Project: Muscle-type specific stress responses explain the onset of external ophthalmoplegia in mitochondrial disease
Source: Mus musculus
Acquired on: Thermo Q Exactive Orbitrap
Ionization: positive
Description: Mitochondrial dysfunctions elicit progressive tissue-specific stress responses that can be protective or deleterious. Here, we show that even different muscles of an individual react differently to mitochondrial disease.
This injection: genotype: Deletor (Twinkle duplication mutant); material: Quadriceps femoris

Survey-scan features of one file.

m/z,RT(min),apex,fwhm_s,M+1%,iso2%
176.087,10.89,2.3e5,9,-,-
176.080,10.89,2.3e5,9,-,-
198.088,10.89,2.2e5,8,-,-
300.085,10.89,2.0e5,7,-,-
441.101,10.89,2.0e5,13,-,-
232.093,10.89,1.9e5,14,-,-
117.102,10.89,1.8e5,23,-,-
256.166,10.89,1.7e5,14,-,-
176.124,10.89,1.6e5,8,-,-
227.066,10.89,1.6e5,7,-,-
131.082,10.89,1.5e5,7,-,-
224.128,10.91,2.2e6,52,13,-
342.070,10.91,1.4e6,9,9,-
123.041,10.91,1.1e6,19,-,-
204.087,10.91,5.7e5,13,-,-
212.043,10.91,5.7e5,7,-,-
194.118,10.91,5.3e5,44,-,-
164.067,10.91,4.5e5,19,-,-
339.070,10.91,4.2e5,12,-,-
132.073,10.91,3.9e5,7,-,-
625.116,10.91,3.7e5,9,-,-
667.160,10.91,3.5e5,11,25,-
166.087,10.91,3.4e5,19,-,-
212.087,10.91,3.2e5,15,-,-
259.093,10.91,2.3e5,8,-,-
202.108,10.91,2.3e5,8,-,-
240.143,10.91,2.3e5,18,-,-
246.080,10.91,2.1e5,22,-,-
180.087,10.91,2.0e5,14,-,-
186.077,10.91,1.6e5,7,-,-
332.086,10.91,1.6e5,6,-,-
270.101,10.93,2.7e6,11,-,-
164.074,10.95,2.5e5,9,-,-
61.040,10.97,1.6e6,44,-,-
332.157,10.97,1.5e6,9,14,-
145.050,10.97,5.8e5,20,-,-
74.060,10.97,5.0e5,19,-,-
443.135,10.97,4.4e5,13,-,-
324.060,10.97,2.8e5,9,-,-
212.103,10.97,2.7e5,12,-,-
